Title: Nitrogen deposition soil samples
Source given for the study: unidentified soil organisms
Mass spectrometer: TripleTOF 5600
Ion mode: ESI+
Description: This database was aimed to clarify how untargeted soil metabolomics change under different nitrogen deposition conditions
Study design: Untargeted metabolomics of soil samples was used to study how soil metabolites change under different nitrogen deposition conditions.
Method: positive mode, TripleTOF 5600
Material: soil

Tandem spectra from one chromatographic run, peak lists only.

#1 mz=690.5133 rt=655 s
283.264 [36] / 355.304 [64] / 365.358 [26] / 381.386 [100] / 382.402 [21] / 384.156 [21] / 440.197 [23] / 495.261 [44] / 496.276 [58] / 497.271 [58] / 549.469 [30] / 549.488 [95] / 549.518 [34] / 553.314 [44] / 646.616 [27] / 646.638 [48] / 665.466 [33] / 690.516 [97]

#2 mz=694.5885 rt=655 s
100.114 [4] / 365.364 [4] / 381.390 [14] / 382.391 [9] / 383.389 [3] / 411.422 [6] / 412.436 [13] / 423.376 [4] / 424.367 [5] / 495.268 [15] / 551.333 [7] / 607.386 [6] / 607.417 [5] / 609.411 [4] / 663.446 [19] / 663.473 [10] / 665.479 [4] / 676.684 [100]

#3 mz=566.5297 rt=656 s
95.086 [4] / 111.119 [3] / 133.102 [3] / 147.119 [4] / 259.241 [13] / 264.268 [10] / 272.259 [16] / 276.268 [100] / 294.279 [11] / 310.276 [6] / 338.310 [7] / 350.303 [5] / 368.316 [10] / 500.488 [3] / 512.501 [3] / 518.491 [9] / 530.491 [34] / 548.501 [76]

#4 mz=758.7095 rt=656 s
184.072 [2] / 355.301 [3] / 384.322 [21] / 384.347 [5] / 395.376 [4] / 401.352 [23] / 403.362 [5] / 414.375 [42] / 431.403 [22] / 550.529 [2] / 663.602 [6] / 665.595 [2] / 667.626 [5] / 690.539 [2] / 695.642 [100] / 713.653 [24] / 713.680 [9] / 758.707 [16]

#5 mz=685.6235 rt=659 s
105.070 [5] / 117.069 [1] / 131.085 [1] / 145.101 [1] / 355.287 [2] / 367.295 [1] / 384.323 [28] / 386.339 [51] / 387.340 [1] / 401.350 [23] / 402.357 [1] / 403.367 [20] / 667.607 [100] / 668.604 [3] / 668.622 [1] / 685.622 [26]

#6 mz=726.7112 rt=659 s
276.269 [8] / 284.285 [3] / 364.343 [5] / 364.358 [2] / 381.384 [23] / 528.505 [6] / 546.523 [2] / 645.592 [6] / 645.628 [100] / 645.669 [7] / 649.650 [6] / 663.616 [17] / 663.638 [13] / 663.665 [7] / 681.646 [54] / 681.686 [5] / 685.432 [5] / 708.567 [8]

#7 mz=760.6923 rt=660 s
184.072 [2] / 276.268 [3] / 280.257 [3] / 355.291 [3] / 355.310 [2] / 367.302 [2] / 384.325 [39] / 401.351 [28] / 526.500 [2] / 538.477 [2] / 538.529 [2] / 663.496 [2] / 665.597 [100] / 666.612 [3] / 683.608 [20] / 683.668 [1] / 701.618 [41] / 743.586 [2]

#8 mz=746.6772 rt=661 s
285.241 [36] / 311.255 [2] / 313.270 [2] / 339.288 [30] / 355.300 [3] / 384.326 [38] / 401.352 [34] / 549.487 [60] / 567.496 [3] / 665.595 [100] / 665.651 [3] / 666.589 [2] / 669.629 [3] / 683.606 [21] / 687.613 [2] / 701.615 [54] / 723.601 [35] / 729.646 [3]

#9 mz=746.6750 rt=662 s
285.241 [26] / 339.289 [26] / 355.301 [4] / 367.302 [2] / 384.326 [34] / 401.353 [35] / 549.487 [42] / 567.496 [2] / 665.596 [100] / 666.593 [2] / 666.629 [2] / 669.616 [7] / 683.604 [24] / 701.618 [51] / 702.628 [2] / 723.589 [20] / 723.650 [4] / 746.671 [7]

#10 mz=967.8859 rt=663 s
304.306 [4] / 367.297 [2] / 384.324 [11] / 386.340 [13] / 401.350 [18] / 403.371 [3] / 647.633 [7] / 648.642 [5] / 665.595 [49] / 667.611 [51] / 668.601 [6] / 683.575 [2] / 683.601 [2] / 949.834 [5] / 949.864 [7] / 949.900 [3] / 949.932 [2] / 967.882 [100]

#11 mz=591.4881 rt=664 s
94.063 [5] / 136.114 [6] / 178.162 [3] / 201.107 [2] / 202.115 [2] / 255.148 [2] / 292.244 [3] / 297.193 [8] / 304.261 [82] / 335.251 [1] / 346.305 [70] / 381.279 [4] / 381.293 [10] / 388.354 [100] / 574.288 [11] / 574.306 [6] / 574.403 [4] / 591.483 [94]

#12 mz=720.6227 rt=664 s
313.270 [2] / 384.317 [4] / 384.337 [3] / 385.330 [21] / 386.335 [12] / 401.352 [7] / 402.357 [13] / 403.360 [12] / 540.516 [2] / 540.537 [3] / 665.589 [5] / 666.589 [5] / 666.620 [2] / 667.604 [100] / 685.614 [22] / 703.450 [3] / 703.620 [49] / 720.618 [23]

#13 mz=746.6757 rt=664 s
285.244 [10] / 339.290 [9] / 355.296 [3] / 384.323 [32] / 401.353 [35] / 549.485 [13] / 665.594 [100] / 666.603 [3] / 669.623 [3] / 683.607 [23] / 687.642 [3] / 693.637 [2] / 701.615 [56] / 702.618 [2] / 723.593 [40] / 723.664 [2] / 729.605 [2] / 746.671 [11]

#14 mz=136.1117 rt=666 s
53.041 [6] / 65.042 [36] / 68.980 [10] / 77.040 [23] / 79.056 [16] / 80.052 [9] / 91.056 [100] / 92.050 [2] / 93.058 [15] / 93.074 [3] / 104.053 [3] / 106.066 [17] / 107.073 [2] / 109.012 [19] / 119.037 [3] / 120.082 [50] / 121.090 [92] / 136.115 [58]

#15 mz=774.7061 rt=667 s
74.097 [50] / 136.063 [86] / 384.338 [46] / 401.360 [16] / 477.341 [15] / 599.493 [17] / 662.483 [20] / 662.510 [45] / 665.570 [29] / 665.594 [45] / 665.617 [36] / 683.589 [41] / 693.633 [62] / 701.610 [55] / 701.641 [21] / 701.657 [23] / 729.630 [38] / 774.703 [100]

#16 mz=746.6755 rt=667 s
355.300 [5] / 364.364 [2] / 367.300 [2] / 381.382 [6] / 381.407 [2] / 384.326 [39] / 401.352 [33] / 645.621 [6] / 645.662 [2] / 665.595 [100] / 666.602 [2] / 669.604 [2] / 669.633 [2] / 683.603 [24] / 693.634 [2] / 701.614 [47] / 702.613 [2] / 729.640 [2]

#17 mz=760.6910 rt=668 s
131.085 [2] / 299.259 [1] / 327.286 [2] / 355.298 [5] / 367.293 [2] / 384.325 [36] / 401.352 [33] / 563.505 [2] / 665.597 [100] / 666.608 [3] / 683.609 [19] / 684.588 [2] / 701.623 [45]

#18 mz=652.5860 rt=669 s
131.081 [2] / 159.117 [1] / 261.219 [10] / 278.254 [17] / 296.261 [3] / 314.277 [5] / 356.353 [6] / 609.336 [10] / 609.359 [34] / 616.562 [5] / 634.575 [78] / 634.601 [23] / 634.623 [7] / 652.576 [100]

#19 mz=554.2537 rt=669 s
80.051 [35] / 82.066 [5] / 95.086 [4] / 139.110 [3] / 163.074 [4] / 223.061 [3] / 252.267 [19] / 252.284 [5] / 255.233 [4] / 264.269 [100] / 282.275 [8] / 355.066 [4] / 367.145 [6] / 506.491 [13] / 518.476 [8] / 518.501 [23] / 536.502 [77] / 536.526 [3]

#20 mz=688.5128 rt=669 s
73.051 [4] / 164.092 [31] / 386.318 [6] / 386.348 [21] / 388.360 [27] / 433.097 [12] / 441.326 [9] / 559.514 [11] / 639.601 [8] / 653.578 [11] / 653.606 [4] / 670.618 [39] / 671.642 [23] / 688.508 [100]

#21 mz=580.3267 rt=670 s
46.069 [13] / 85.105 [5] / 97.101 [11] / 266.246 [7] / 276.265 [72] / 278.286 [44] / 290.284 [11] / 296.304 [5] / 308.250 [5] / 498.498 [29] / 514.503 [18] / 526.499 [26] / 532.466 [23] / 532.489 [10] / 544.469 [10] / 544.525 [40] / 562.490 [37] / 562.526 [100]

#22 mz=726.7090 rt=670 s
100.111 [3] / 364.354 [6] / 381.383 [32] / 383.396 [1] / 474.373 [2] / 488.395 [2] / 546.532 [2] / 645.624 [100] / 649.661 [7] / 663.637 [30] / 663.686 [3] / 667.654 [6] / 681.648 [94] / 681.713 [3] / 685.426 [2] / 708.595 [1] / 708.625 [1]

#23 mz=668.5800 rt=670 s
105.072 [1] / 121.065 [9] / 123.116 [1] / 131.085 [3] / 136.113 [5] / 330.264 [5] / 356.293 [2] / 385.325 [5] / 386.331 [9] / 386.354 [5] / 387.328 [4] / 387.357 [9] / 633.497 [3] / 650.562 [100] / 650.616 [12] / 650.663 [23]

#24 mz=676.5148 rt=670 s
124.999 [1] / 136.063 [23] / 641.588 [17] / 650.590 [8] / 659.450 [6] / 659.601 [2] / 676.507 [100]

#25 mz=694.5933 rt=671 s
100.113 [4] / 381.387 [16] / 411.434 [3] / 412.427 [13] / 553.486 [8] / 649.663 [38] / 658.567 [4] / 676.540 [4] / 676.592 [84] / 676.665 [39] / 676.711 [30] / 694.585 [100]

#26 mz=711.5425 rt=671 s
101.116 [2] / 365.369 [4] / 381.403 [2] / 383.404 [3] / 384.395 [14] / 647.646 [3] / 648.630 [16] / 648.658 [17] / 666.611 [5] / 666.655 [20] / 666.697 [1] / 693.610 [3] / 693.658 [3] / 694.595 [6] / 711.535 [100]

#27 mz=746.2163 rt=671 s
80.050 [1] / 355.302 [4] / 367.301 [2] / 384.326 [27] / 401.350 [38] / 665.596 [100] / 668.629 [1] / 669.627 [2] / 683.608 [25] / 693.641 [3] / 701.618 [52] / 711.534 [2]

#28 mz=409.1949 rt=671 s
95.084 [6] / 107.049 [22] / 133.063 [49] / 134.075 [10] / 409.199 [100]

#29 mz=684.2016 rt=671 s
73.049 [8] / 147.066 [8] / 207.031 [10] / 221.086 [21] / 266.998 [12] / 281.051 [14] / 295.102 [5] / 324.987 [4] / 341.018 [81] / 355.070 [43] / 359.026 [3] / 385.327 [2] / 400.982 [9] / 429.089 [86] / 489.064 [2] / 648.628 [4] / 666.590 [6] / 684.200 [100]

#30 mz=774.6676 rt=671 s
74.098 [6] / 384.330 [4] / 401.357 [6] / 464.405 [3] / 665.593 [18] / 665.612 [9] / 667.583 [2] / 667.625 [3] / 683.579 [2] / 683.629 [6] / 685.602 [4] / 693.645 [5] / 701.615 [16] / 701.641 [4] / 729.641 [5] / 729.668 [4] / 739.637 [2] / 774.674 [100]

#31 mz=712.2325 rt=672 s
46.064 [2] / 46.068 [5] / 264.266 [10] / 367.374 [9] / 523.490 [4] / 569.441 [37] / 645.609 [28] / 645.644 [12] / 648.641 [12] / 649.654 [47] / 667.689 [24] / 677.572 [12] / 694.605 [100] / 694.671 [8] / 712.234 [43]

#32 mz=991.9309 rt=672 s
184.074 [11] / 645.633 [17] / 673.667 [30] / 973.920 [7] / 973.944 [2] / 991.920 [100]

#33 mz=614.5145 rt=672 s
73.048 [18] / 80.051 [83] / 117.093 [7] / 227.205 [31] / 264.270 [34] / 327.298 [75] / 357.093 [26] / 376.334 [27] / 535.422 [32] / 535.437 [48] / 579.535 [100]

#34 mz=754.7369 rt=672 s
74.094 [13] / 100.111 [20] / 109.102 [10] / 294.284 [34] / 364.332 [5] / 381.380 [58] / 426.359 [15] / 426.375 [5] / 427.373 [20] / 645.618 [97] / 645.647 [56] / 663.650 [32] / 663.663 [19] / 681.642 [100] / 719.597 [20] / 719.664 [20] / 737.654 [27] / 754.727 [34]

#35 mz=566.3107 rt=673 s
46.069 [15] / 57.072 [6] / 84.086 [28] / 107.047 [47] / 119.049 [16] / 141.159 [27] / 145.069 [100] / 163.073 [58] / 173.096 [20] / 189.086 [21] / 194.118 [32]

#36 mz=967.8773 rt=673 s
276.258 [8] / 276.276 [3] / 276.286 [8] / 384.324 [19] / 384.341 [5] / 386.343 [33] / 401.355 [45] / 558.499 [30] / 665.593 [66] / 667.619 [85] / 949.861 [30] / 967.882 [100]

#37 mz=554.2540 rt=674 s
80.052 [65] / 83.089 [4] / 97.101 [4] / 107.050 [13] / 119.052 [9] / 145.065 [31] / 163.076 [17] / 164.088 [22] / 264.272 [21] / 267.010 [14] / 355.065 [61] / 518.492 [10] / 536.516 [100]

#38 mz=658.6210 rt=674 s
95.085 [12] / 105.066 [8] / 358.312 [100] / 359.305 [23] / 359.315 [46] / 375.331 [43] / 376.324 [12] / 384.319 [28] / 385.316 [16] / 385.352 [30] / 386.337 [36] / 402.345 [55] / 613.550 [30] / 622.582 [15] / 640.577 [80] / 640.603 [44] / 641.573 [16] / 641.597 [39]

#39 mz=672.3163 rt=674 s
105.072 [27] / 133.063 [4] / 159.085 [5] / 163.073 [14] / 181.079 [15] / 189.091 [16] / 343.163 [28] / 358.321 [100] / 374.241 [7] / 375.325 [29] / 522.533 [9] / 593.495 [28] / 613.533 [28] / 613.561 [75] / 636.590 [38] / 654.618 [10] / 672.325 [29]

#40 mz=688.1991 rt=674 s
222.084 [16] / 223.081 [21] / 268.998 [17] / 309.268 [23] / 341.023 [32] / 342.016 [19] / 343.010 [27] / 343.019 [16] / 344.013 [24] / 345.019 [16] / 357.051 [15] / 387.354 [24] / 431.089 [74] / 432.063 [25] / 433.082 [33] / 670.615 [34] / 671.618 [14] / 688.199 [100]

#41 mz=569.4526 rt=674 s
133.063 [1] / 163.073 [4] / 264.266 [6] / 278.280 [1] / 551.516 [13] / 569.445 [100]

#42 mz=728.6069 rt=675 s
278.274 [21] / 365.345 [31] / 384.308 [14] / 384.327 [16] / 386.345 [46] / 403.378 [18] / 548.527 [13] / 578.552 [22] / 596.568 [18] / 647.615 [23] / 647.653 [64] / 665.599 [100] / 669.598 [23] / 669.631 [88] / 683.613 [52] / 683.643 [17] / 683.678 [21] / 693.596 [14]

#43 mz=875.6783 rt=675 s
116.970 [2] / 195.039 [9] / 606.524 [16] / 645.622 [69] / 645.660 [8] / 663.647 [41] / 681.645 [100] / 681.671 [4] / 857.642 [19] / 875.671 [57]

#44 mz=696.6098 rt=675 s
80.052 [2] / 261.219 [11] / 355.359 [13] / 427.359 [14] / 554.476 [21] / 619.592 [17] / 619.621 [70] / 633.636 [23] / 637.609 [51] / 647.664 [23] / 660.586 [12] / 678.588 [100] / 678.630 [12] / 679.578 [6] / 696.604 [60]

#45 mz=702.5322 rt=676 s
105.070 [3] / 117.070 [2] / 131.085 [3] / 355.299 [5] / 356.303 [3] / 367.301 [2] / 384.326 [34] / 385.329 [28] / 386.342 [22] / 401.353 [25] / 402.356 [23] / 403.368 [10] / 639.581 [3] / 666.600 [100] / 667.612 [52] / 684.611 [20] / 685.622 [19] / 702.531 [5]

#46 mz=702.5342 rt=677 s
105.070 [3] / 117.070 [2] / 131.086 [2] / 355.300 [4] / 356.304 [3] / 368.298 [1] / 384.326 [31] / 385.329 [30] / 386.342 [20] / 401.352 [23] / 402.355 [22] / 403.367 [8] / 639.587 [3] / 665.598 [1] / 666.599 [100] / 667.611 [51] / 684.606 [21] / 685.621 [16]

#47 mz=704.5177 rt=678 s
384.326 [15] / 385.331 [22] / 386.333 [37] / 387.339 [17] / 388.350 [9] / 401.352 [10] / 402.359 [21] / 403.360 [20] / 404.367 [11] / 492.439 [14] / 563.503 [12] / 624.464 [6] / 666.603 [7] / 668.606 [82] / 669.614 [100] / 686.624 [15] / 687.587 [6] / 687.630 [28]

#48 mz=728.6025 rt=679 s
278.288 [13] / 355.304 [11] / 383.408 [13] / 384.321 [37] / 386.335 [12] / 401.355 [26] / 403.358 [23] / 646.652 [15] / 647.635 [81] / 665.587 [69] / 665.617 [39] / 669.626 [22] / 683.630 [100] / 683.690 [22] / 710.610 [19] / 710.665 [14] / 711.626 [16] / 728.594 [33]

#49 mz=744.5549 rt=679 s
105.070 [2] / 355.302 [2] / 384.327 [23] / 386.340 [32] / 401.354 [15] / 403.373 [16] / 564.524 [2] / 603.531 [18] / 603.565 [3] / 604.533 [2] / 663.590 [4] / 667.610 [100] / 668.614 [2] / 685.628 [39] / 699.613 [2] / 709.600 [3] / 709.688 [2] / 726.618 [3]

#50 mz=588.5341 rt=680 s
60.083 [3] / 81.073 [6] / 95.083 [3] / 571.424 [4] / 588.540 [100]

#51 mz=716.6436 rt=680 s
150.080 [15] / 296.261 [14] / 358.328 [18] / 384.328 [27] / 387.346 [13] / 536.524 [23] / 536.544 [34] / 554.550 [39] / 639.580 [34] / 657.618 [37] / 662.609 [38] / 663.589 [53] / 680.611 [100] / 681.587 [31] / 681.637 [36] / 698.647 [52] / 699.660 [18] / 716.646 [48]

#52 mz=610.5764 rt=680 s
73.048 [11] / 147.064 [11] / 221.082 [21] / 222.083 [13] / 266.999 [27] / 268.000 [19] / 281.054 [23] / 282.050 [9] / 325.272 [8] / 355.067 [65] / 356.067 [51] / 400.985 [9] / 574.570 [8] / 575.495 [53] / 575.529 [13] / 592.424 [11] / 592.558 [100] / 610.574 [40]

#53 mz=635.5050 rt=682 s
100.113 [8] / 133.086 [11] / 209.126 [14] / 221.227 [8] / 266.283 [11] / 314.282 [17] / 334.246 [39] / 335.242 [10] / 352.249 [16] / 538.514 [100] / 538.557 [6] / 556.529 [95] / 600.459 [64] / 618.409 [7] / 618.428 [17] / 618.464 [99] / 618.493 [10] / 635.504 [29]

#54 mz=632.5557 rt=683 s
133.093 [2] / 381.291 [3] / 564.519 [7] / 587.539 [14] / 615.424 [11] / 632.554 [100]

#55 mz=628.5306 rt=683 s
69.071 [1] / 133.103 [1] / 278.279 [3] / 294.247 [1] / 311.267 [9] / 341.302 [6] / 592.555 [2] / 593.515 [4] / 610.463 [3] / 611.485 [1] / 628.525 [100]

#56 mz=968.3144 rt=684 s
355.074 [76] / 356.062 [61] / 357.064 [46] / 373.101 [50] / 429.085 [77] / 430.089 [100] / 431.086 [92] / 447.118 [38] / 665.585 [70] / 666.591 [36] / 666.637 [36] / 667.610 [52] / 667.634 [36] / 668.604 [60] / 805.572 [63] / 949.832 [43] / 950.869 [50] / 951.877 [50]

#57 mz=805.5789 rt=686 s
339.281 [3] / 339.306 [2] / 341.299 [2] / 523.312 [6] / 523.336 [5] / 805.585 [100]

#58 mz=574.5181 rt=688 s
73.031 [2] / 100.113 [1] / 165.085 [1] / 254.251 [2] / 283.265 [2] / 539.510 [6] / 574.512 [100]

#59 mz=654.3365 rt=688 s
105.069 [22] / 107.049 [35] / 121.064 [17] / 133.063 [56] / 145.064 [43] / 147.079 [19] / 159.080 [32] / 163.074 [100] / 171.078 [22] / 189.086 [13] / 251.109 [25] / 265.117 [23] / 295.132 [23] / 305.118 [15] / 307.123 [17] / 325.142 [42] / 351.152 [12] / 636.571 [19]

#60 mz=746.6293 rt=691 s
105.070 [1] / 131.086 [1] / 355.302 [4] / 367.302 [2] / 384.325 [35] / 401.353 [29] / 665.596 [100] / 669.608 [1] / 683.610 [21] / 693.627 [1] / 701.616 [49] / 729.647 [1]

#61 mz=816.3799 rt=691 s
107.048 [8] / 119.049 [5] / 133.060 [8] / 145.066 [8] / 163.073 [16] / 283.262 [8] / 577.522 [16] / 667.594 [13] / 779.528 [19] / 779.567 [100] / 816.375 [45]

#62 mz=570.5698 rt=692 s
81.070 [1] / 107.048 [2] / 133.065 [3] / 163.073 [2] / 181.082 [2] / 258.247 [2] / 266.284 [2] / 268.292 [2] / 280.291 [2] / 280.304 [2] / 282.307 [4] / 284.288 [4] / 294.315 [8] / 298.305 [5] / 312.326 [9] / 534.524 [13] / 552.532 [100] / 552.588 [2]

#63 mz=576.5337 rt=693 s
57.070 [4] / 102.129 [4] / 295.257 [9] / 306.273 [2] / 558.508 [3] / 576.541 [100]

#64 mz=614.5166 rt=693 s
80.050 [14] / 80.059 [6] / 163.138 [32] / 227.202 [56] / 302.307 [43] / 409.384 [100] / 535.428 [57] / 596.565 [23] / 614.524 [46]

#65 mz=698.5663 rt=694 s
261.224 [4] / 332.293 [20] / 339.235 [4] / 374.341 [25] / 381.290 [8] / 382.377 [3] / 398.389 [5] / 416.385 [70] / 425.332 [6] / 618.551 [4] / 619.516 [100] / 621.629 [6] / 639.636 [4] / 644.597 [7] / 662.593 [9] / 662.617 [6] / 663.579 [11] / 680.621 [29]

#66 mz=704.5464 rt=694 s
150.082 [5] / 357.299 [5] / 384.326 [10] / 385.327 [18] / 386.335 [23] / 387.342 [23] / 388.350 [12] / 402.355 [19] / 403.363 [23] / 404.374 [8] / 575.516 [9] / 641.582 [12] / 666.609 [15] / 668.604 [100] / 669.614 [94] / 686.625 [20] / 687.625 [24] / 687.661 [7]

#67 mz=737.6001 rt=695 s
74.097 [15] / 402.338 [23] / 549.494 [79] / 638.626 [100]

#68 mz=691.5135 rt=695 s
110.036 [3] / 150.090 [2] / 151.062 [100] / 337.272 [1] / 356.310 [2] / 413.275 [1] / 606.514 [1] / 606.547 [1] / 673.543 [2] / 691.505 [85]

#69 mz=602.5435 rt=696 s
45.033 [5] / 83.085 [1] / 89.059 [1] / 217.121 [2] / 602.549 [100]

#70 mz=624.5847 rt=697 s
81.069 [3] / 121.100 [1] / 147.066 [4] / 284.289 [4] / 325.275 [26] / 334.228 [2] / 339.281 [10] / 352.357 [13] / 589.510 [27] / 606.586 [100] / 618.538 [10] / 624.575 [83]

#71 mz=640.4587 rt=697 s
104.963 [3] / 109.105 [8] / 306.239 [21] / 339.194 [6] / 356.214 [4] / 356.222 [10] / 374.258 [7] / 622.436 [51] / 622.466 [4] / 622.551 [20] / 640.459 [100]

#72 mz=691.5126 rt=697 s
110.033 [1] / 151.062 [100] / 562.494 [3] / 592.535 [3] / 691.512 [55]

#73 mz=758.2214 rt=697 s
73.048 [2] / 147.066 [8] / 207.033 [6] / 221.084 [12] / 267.000 [4] / 281.051 [54] / 295.104 [2] / 299.063 [2] / 324.981 [2] / 326.969 [6] / 341.017 [25] / 355.070 [15] / 415.036 [16] / 429.090 [21] / 503.106 [28] / 667.617 [1] / 695.646 [2] / 758.219 [100]

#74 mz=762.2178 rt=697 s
281.053 [14] / 282.053 [9] / 283.049 [14] / 343.018 [8] / 385.329 [7] / 401.350 [5] / 402.361 [6] / 417.033 [7] / 505.115 [5] / 506.106 [6] / 507.106 [11] / 666.599 [14] / 667.603 [31] / 685.614 [6] / 702.622 [6] / 703.628 [19] / 745.357 [13] / 762.212 [100]
